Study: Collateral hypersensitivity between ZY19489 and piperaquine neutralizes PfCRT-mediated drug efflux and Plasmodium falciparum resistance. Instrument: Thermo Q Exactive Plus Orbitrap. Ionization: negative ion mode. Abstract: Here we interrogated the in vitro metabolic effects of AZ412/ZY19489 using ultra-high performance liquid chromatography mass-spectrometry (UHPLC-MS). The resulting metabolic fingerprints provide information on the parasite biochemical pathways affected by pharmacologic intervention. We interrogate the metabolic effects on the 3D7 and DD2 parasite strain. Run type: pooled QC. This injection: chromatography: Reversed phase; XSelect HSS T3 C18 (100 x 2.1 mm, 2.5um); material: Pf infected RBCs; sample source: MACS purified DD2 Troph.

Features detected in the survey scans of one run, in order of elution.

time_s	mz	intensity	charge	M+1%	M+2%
1216	462.287	7.4e4	-	-	-
1216	350.921	7.1e4	-	-	-
1216	328.250	4.3e5	1	18	-
1216	509.360	3.3e5	1	31	-
1216	337.209	3.2e5	1	20	-
1216	313.079	2.7e5	-	-	-
1216	376.250	2.6e5	-	-	-
1216	565.423	2.5e5	-	-	-
1216	315.229	1.9e5	-	-	-
1216	320.308	1.7e5	-	-	-
1216	425.259	1.4e5	-	-	-
1216	497.397	1.3e5	-	-	-
1216	477.298	1.3e5	-	-	-
1216	306.046	8.3e4	-	-	-
1216	424.308	8.1e4	-	-	-
1216	473.303	8.0e4	-	-	-
1216	371.264	7.7e4	-	-	-
1216	304.169	7.4e4	-	-	-
1216	269.196	6.9e4	-	-	-
1217	562.423	1.2e5	-	-	-
1217	362.230	1.1e5	-	-	-
1217	498.291	9.4e4	-	-	-
1217	380.329	8.6e4	-	-	-
1217	345.203	8.5e4	-	-	-
1217	442.318	8.1e4	-	-	-
1217	430.281	7.8e4	-	-	-
1217	331.233	7.7e4	-	-	-
1217	837.743	7.0e4	-	-	-
1217	443.386	6.9e4	-	-	-
1217	424.291	6.5e4	-	-	-
1217	465.370	4.3e5	1	30	-
1217	365.318	1.9e5	-	-	-
1217	447.287	1.5e5	-	-	-
1217	415.282	1.4e5	-	-	-
1217	454.355	1.4e5	-	-	-
1217	411.360	1.4e5	-	-	-
1217	366.277	1.0e5	-	-	-
1217	264.034	9.3e4	-	-	-
1217	385.234	8.4e4	-	-	-
1217	375.251	8.3e4	-	-	-
1217	521.324	7.5e4	-	-	-
1217	327.266	7.3e4	-	-	-
1217	401.266	7.1e4	-	-	-
1217	436.319	6.9e4	-	-	-
1218	372.287	4.1e5	1	19	-
1218	405.277	3.6e5	-	-	-
1218	288.218	3.3e5	-	-	-
1218	467.313	2.6e5	-	-	-
1218	335.235	2.5e5	-	-	-
1218	295.239	2.4e5	-	-	-
1218	269.213	1.2e5	-	-	-
1218	527.407	1.1e5	-	-	-
1218	511.376	1.0e5	-	-	-
1218	327.218	1.0e5	-	-	-
1218	308.200	9.1e4	-	-	-
1218	495.308	8.8e4	-	-	-
1218	356.264	8.4e4	-	-	-
1218	337.323	8.0e4	-	-	-
1218	317.140	7.7e4	-	-	-
1218	258.198	2.7e5	-	-	-
1218	431.292	1.9e5	-	-	-
1218	351.302	1.5e5	-	-	-
1218	350.217	1.2e5	-	-	-
1218	350.307	1.1e5	-	-	-
1218	349.222	1.1e5	-	-	-
1218	443.269	9.6e4	-	-	-
1218	426.299	7.7e4	-	-	-
1218	489.298	6.9e4	-	-	-
1218	334.216	6.9e4	-	-	-
1218	480.345	6.8e4	-	-	-
1219	644.961	3.8e5	-	-	-
1219	432.277	1.8e5	-	-	-
1219	436.271	1.7e5	-	-	-
1219	466.293	9.8e4	-	-	-
1219	428.277	8.9e4	-	-	-
1219	273.227	8.3e4	-	-	-
1219	486.392	8.2e4	-	-	-
1219	394.224	6.6e4	-	-	-
1220	365.282	4.7e5	1	21	-
1220	320.200	4.7e5	1	17	32
1220	479.386	4.4e5	1	28	-
1220	401.258	3.6e5	-	-	-
1220	457.366	1.9e5	-	-	-
1220	326.198	1.9e5	-	-	-
1220	387.287	1.6e5	-	-	-
1220	408.324	1.2e5	-	-	-
1220	616.545	1.2e5	-	-	-
1220	403.255	1.1e5	-	-	-
1220	459.288	9.1e4	-	-	-
1220	301.250	8.6e4	-	-	-
1220	456.370	8.5e4	-	-	-
1220	373.235	8.3e4	-	-	-
1220	408.295	8.0e4	-	-	-
1220	517.329	7.1e4	-	-	-
1220	274.145	6.8e4	-	-	-
1220	386.235	6.8e4	-	-	-
1220	255.197	6.5e4	-	-	-
1220	264.197	5.7e5	1	19	-
1220	393.248	7.5e4	-	-	-
1221	263.166	2.4e5	-	-	-
1221	398.234	1.5e5	-	-	-
1221	368.200	1.4e5	-	-	-
1221	358.239	1.4e5	-	-	-
1221	426.323	1.2e5	-	-	-
1221	416.264	9.9e4	-	-	-
1221	373.250	9.5e4	-	-	-
1221	315.255	8.7e4	-	-	-
1221	397.238	8.6e4	-	-	-
1221	398.219	7.5e4	-	-	-
1221	338.198	7.5e4	-	-	-
1221	383.264	7.2e4	-	-	-
1221	310.239	5.8e5	1	18	-
1221	465.298	5.2e5	-	-	-
1221	464.303	4.5e5	1	24	-
1221	281.224	3.2e5	-	-	-
1221	294.208	2.9e5	-	-	-
1221	291.161	2.5e5	-	-	-
1221	571.166	2.2e5	-	-	-
1221	361.250	2.1e5	-	-	-
1221	445.321	1.2e5	-	-	-
1221	313.239	1.1e5	-	-	-
1221	268.229	8.5e4	-	-	-
1221	352.264	7.6e4	-	-	-
1221	265.193	7.4e4	-	-	-
1221	656.560	7.0e4	-	-	-
1221	339.274	6.9e4	-	-	-
1223	323.271	8.0e4	-	-	-
1223	453.298	3.6e5	1	27	-
1223	338.271	2.9e5	-	-	-
1223	294.244	2.5e5	-	-	-
1223	285.208	1.8e5	-	-	-
1223	329.282	1.7e5	-	-	-
1223	466.301	1.4e5	-	-	-
1223	367.213	1.0e5	-	-	-
1223	275.166	9.7e4	-	-	-
1223	254.249	9.2e4	-	-	-
1223	386.292	8.1e4	-	-	-
1223	442.293	6.8e4	-	-	-
1224	429.370	2.6e5	-	-	-
1224	484.376	2.2e5	1	26	-
1224	378.266	1.6e5	-	-	-
1224	370.345	1.5e5	-	-	-
1224	377.258	1.3e5	-	-	-
1224	307.203	8.5e4	-	-	-
1224	474.263	7.2e4	-	-	-
1224	460.333	6.9e4	-	-	-
1224	448.308	4.2e5	1	26	-
1224	424.344	2.7e5	1	25	-
1224	332.201	1.7e5	-	-	-
1224	380.293	1.2e5	-	-	-
1224	380.329	7.0e4	-	-	-
1224	360.276	7.0e4	-	-	-
1225	747.520	1.7e5	1	39	-
1225	434.292	1.5e5	-	-	-
1225	556.470	1.5e5	-	-	-
1225	286.239	9.6e4	-	-	-
1225	508.413	7.7e4	-	-	-
1225	431.305	6.6e4	-	-	-
1225	465.370	5.6e5	1	29	-
1225	370.264	4.5e5	1	17	42
1225	334.287	1.6e5	-	-	-
1225	386.271	1.3e5	-	-	-
1225	473.125	1.1e5	-	-	-
1225	430.301	1.0e5	-	-	-
1225	745.504	1.0e5	-	-	-
1225	497.324	8.6e4	-	-	-
1225	496.413	8.4e4	-	-	-
1225	503.314	7.8e4	-	-	-
1225	462.287	7.7e4	-	-	-
1225	482.332	6.7e4	-	-	-
1226	408.277	5.7e5	1	23	-
1226	455.423	5.0e5	1	29	-
1226	412.271	4.5e5	1	23	-
1226	413.104	4.3e5	1	20	-
1226	387.243	4.3e5	-	-	-
1226	446.292	3.4e5	1	28	-
1226	385.344	2.7e5	1	22	-
1226	434.256	2.2e5	-	-	-
1226	277.229	2.0e5	-	-	-
1226	405.254	1.9e5	-	-	-
1226	389.240	1.3e5	-	-	-
1226	401.282	1.2e5	-	-	-
1226	341.282	1.1e5	-	-	-
1226	414.243	1.0e5	-	-	-
1226	343.297	8.6e4	-	-	-
1226	359.271	8.2e4	-	-	-
1227	336.219	1.4e5	-	-	-
1227	257.213	1.1e5	-	-	-
1227	487.319	1.0e5	-	-	-
1227	484.449	9.8e4	-	-	-
1227	330.265	9.5e4	-	-	-
1227	388.227	9.1e4	-	-	-
1227	612.570	7.0e4	-	-	-
1227	401.303	6.4e5	1	24	-
1227	407.281	2.1e5	-	-	-
1227	507.345	1.0e5	-	-	-
1227	467.303	6.9e4	-	-	-
1228	371.256	6.7e5	1	28	14
1228	266.213	6.6e5	1	18	-
1228	390.266	4.1e5	1	22	-
1228	537.428	2.8e5	1	35	-
1228	302.190	1.8e5	-	-	-
1228	347.211	1.6e5	-	-	-
1228	426.243	1.4e5	-	-	-
1228	492.334	1.1e5	-	-	-
1228	425.275	1.1e5	-	-	-
1228	550.485	1.0e5	-	-	-
1228	509.324	8.1e4	-	-	-
1228	453.262	7.1e4	-	-	-
1228	376.233	5.3e5	1	16	-
1228	309.255	2.8e5	1	21	-
1228	345.232	1.4e5	-	-	-
1229	375.266	6.7e5	1	25	-
1229	375.236	2.8e5	-	-	-
1229	505.329	1.4e5	-	-	-
1229	308.200	1.3e5	-	-	-
1229	624.497	8.2e4	-	-	-
1229	388.282	8.2e4	-	-	-
1229	447.324	7.2e4	-	-	-
1229	459.300	7.0e4	-	-	-
1229	439.274	5.8e5	1	30	28
1229	424.271	4.3e5	-	-	-
1229	461.303	3.9e5	1	32	-
1229	416.277	3.9e5	-	-	-
1229	284.268	3.2e5	-	-	-
1229	403.297	3.1e5	1	27	-
1229	466.293	2.3e5	-	-	-
1229	383.329	1.6e5	-	-	-
1229	529.348	1.4e5	-	-	-
1229	554.455	1.3e5	-	-	-
1229	481.365	1.2e5	-	-	-
1229	399.360	9.1e4	-	-	-
1229	444.309	8.2e4	-	-	-
1229	382.280	7.9e4	-	-	-
1229	431.313	6.7e4	-	-	-
1230	443.313	1.3e5	-	-	-
1230	401.267	1.0e5	-	-	-
1230	473.397	9.8e4	-	-	-
1230	474.263	9.4e4	-	-	-
1230	346.224	8.9e4	-	-	-
1230	442.338	7.3e4	-	-	-
1231	334.240	6.3e5	1	22	-
1231	277.181	1.5e5	-	-	-
1231	495.454	1.4e5	-	-	-
1231	630.561	9.4e4	-	-	-
1231	416.266	9.1e4	-	-	-
1231	372.296	8.4e4	-	-	-
1231	437.339	2.9e5	1	26	-
1232	469.402	3.1e5	1	32	-
1232	398.256	2.5e5	-	-	-
1232	305.176	1.9e5	-	-	-
1232	360.219	1.6e5	-	-	-
1232	419.256	7.1e4	-	-	-
1232	387.266	6.6e4	-	-	-
1232	416.303	1.8e5	-	-	-
1232	345.282	1.3e5	-	-	-
1232	445.321	1.1e5	-	-	-
1232	410.303	9.3e4	-	-	-
1232	398.275	9.0e4	-	-	-
1232	407.269	9.0e4	-	-	-
1232	312.255	8.1e4	-	-	-
1232	444.390	7.1e4	-	-	-
1233	466.318	8.6e4	-	-	-
1233	291.180	6.5e4	-	-	-
1234	333.232	1.7e5	-	-	-
1234	257.166	9.7e4	-	-	-
1234	525.428	8.8e4	-	-	-
1234	544.470	7.3e4	-	-	-
1234	496.340	6.6e4	-	-	-
1234	416.245	6.5e4	-	-	-
1235	307.159	5.4e5	1	16	-
1235	465.334	5.1e5	1	26	-
1235	262.182	4.7e5	1	16	-
1235	385.272	4.1e5	1	16	-
1235	422.292	3.2e5	1	29	-
1235	466.366	3.1e5	1	27	-
1235	408.259	1.5e5	-	-	-
1235	297.255	1.4e5	-	-	-
1235	436.319	1.1e5	-	-	-
1235	377.240	1.0e5	-	-	-
1235	407.263	9.3e4	-	-	-
1235	519.345	8.5e4	-	-	-
1235	393.249	7.8e4	-	-	-
1235	375.243	3.0e5	-	-	-
1235	339.266	2.9e5	1	19	-
1235	441.290	1.2e5	-	-	-
1235	457.329	1.1e5	-	-	-
1235	324.255	9.2e4	-	-	-
1235	694.958	8.0e4	-	-	-
1235	321.227	7.3e4	-	-	-
1236	465.298	5.8e5	1	25	-
1236	420.277	4.3e5	1	26	-
1236	336.255	3.6e5	1	24	-
1236	494.397	1.8e5	-	-	-
1236	417.298	1.1e5	-	-	-
1236	364.262	1.0e5	-	-	-
1236	441.253	7.3e4	-	-	-
1236	372.232	7.2e4	-	-	-
1236	482.397	7.0e4	-	-	-
1236	375.279	6.8e4	-	-	-
1236	360.255	6.5e4	-	-	-
1236	422.340	3.3e5	1	24	-
1236	298.239	2.4e5	-	-	-
1236	405.314	2.1e5	1	24	-
1236	335.212	2.1e5	-	-	-
1236	315.255	1.3e5	-	-	-
1236	482.313	1.2e5	-	-	-
1236	508.413	9.3e4	-	-	-
1236	458.269	8.5e4	-	-	-
1236	381.313	7.4e4	-	-	-
1236	531.345	7.0e4	-	-	-
1236	468.309	6.6e4	-	-	-
1237	414.335	1.0e5	-	-	-
1237	337.209	6.7e4	-	-	-
1237	302.213	6.6e4	-	-	-
1237	300.238	6.5e4	-	-	-
1238	297.154	4.9e5	1	18	-
1238	554.528	3.3e5	1	33	-
1238	491.350	1.3e5	-	-	-
1238	380.293	8.7e4	-	-	-
1238	257.213	7.4e4	-	-	-
1238	442.293	6.6e4	-	-	-
1239	440.258	4.4e5	1	33	34
1239	374.235	2.6e5	1	30	-
1239	467.277	2.1e5	1	24	-
1239	328.286	1.7e5	-	-	-
1239	410.365	8.8e4	-	-	-
1239	464.303	4.2e5	1	27	-
1240	368.245	5.3e5	1	21	-
1240	423.288	2.8e5	1	26	-
1240	254.177	2.2e5	-	-	-
1240	363.266	1.6e5	-	-	-
1240	372.276	1.5e5	-	-	-
1240	352.214	9.9e4	-	-	-
1240	429.277	7.7e4	-	-	-
1240	552.475	7.4e4	-	-	-
1240	393.350	6.5e5	1	26	-
1240	254.249	3.0e5	-	-	-
1240	441.371	2.3e5	1	29	-
1240	415.355	2.2e5	1	26	-
1240	409.345	1.7e5	-	-	-
1240	537.392	1.3e5	-	-	-
1240	267.197	1.0e5	-	-	-
1240	373.264	8.9e4	-	-	-
1240	455.269	7.8e4	-	-	-
1240	483.381	7.3e4	-	-	-
1241	397.308	6.1e5	1	23	-
1241	378.230	4.4e5	1	25	-
1241	313.182	1.2e5	-	-	-
1241	492.407	1.1e5	-	-	-
1241	429.326	1.1e5	-	-	-
1241	469.285	8.1e4	-	-	-
1241	295.240	7.7e4	-	-	-
1241	443.269	7.2e4	-	-	-
1242	425.339	5.8e5	1	26	-
1242	493.329	2.4e5	1	31	-
1242	433.308	6.2e5	1	29	-
1242	407.293	4.1e5	1	23	-
1242	362.271	2.9e5	1	26	-
1242	475.319	2.4e5	1	29	-
1242	401.259	1.3e5	-	-	-
1242	345.240	1.0e5	-	-	-
1242	372.240	1.0e5	-	-	-
1242	426.287	8.7e4	-	-	-
1242	473.339	6.9e4	-	-	-
1242	352.323	6.7e4	-	-	-
1243	446.275	4.3e5	1	18	-
1243	484.413	3.2e5	1	29	-
1243	398.292	2.4e5	1	21	73
1243	366.266	2.2e5	-	-	-
1243	441.407	1.9e5	-	-	-
1243	445.279	1.7e5	-	-	-
1243	400.308	1.2e5	-	-	-
1243	437.376	1.1e5	-	-	-
1243	392.282	8.5e4	-	-	-
1243	536.408	8.4e4	-	-	-
1243	437.267	6.8e4	-	-	-
1243	305.176	4.9e5	1	20	-
1244	269.224	1.1e5	-	-	-
1244	358.240	9.1e4	-	-	-
1244	436.263	8.6e4	-	-	-
1244	403.274	8.5e4	-	-	-
1244	477.371	8.5e4	-	-	-
1244	425.275	7.5e4	-	-	-
1244	391.297	6.8e4	-	-	-
1244	460.308	4.9e5	1	28	-
1244	479.314	2.7e5	1	25	-
1244	439.274	2.1e5	1	30	-
1244	389.282	1.7e5	1	36	-
1244	433.357	1.4e5	-	-	-
1244	535.376	1.3e5	-	-	-
1244	399.360	1.2e5	-	-	-
1244	290.177	1.2e5	-	-	-
1244	263.166	1.0e5	-	-	-
1244	299.223	8.9e4	-	-	-
1244	446.292	8.1e4	-	-	-
1244	485.433	7.8e4	-	-	-
1244	382.276	7.8e4	-	-	-
1244	468.345	7.6e4	-	-	-
1244	466.293	7.2e4	-	-	-
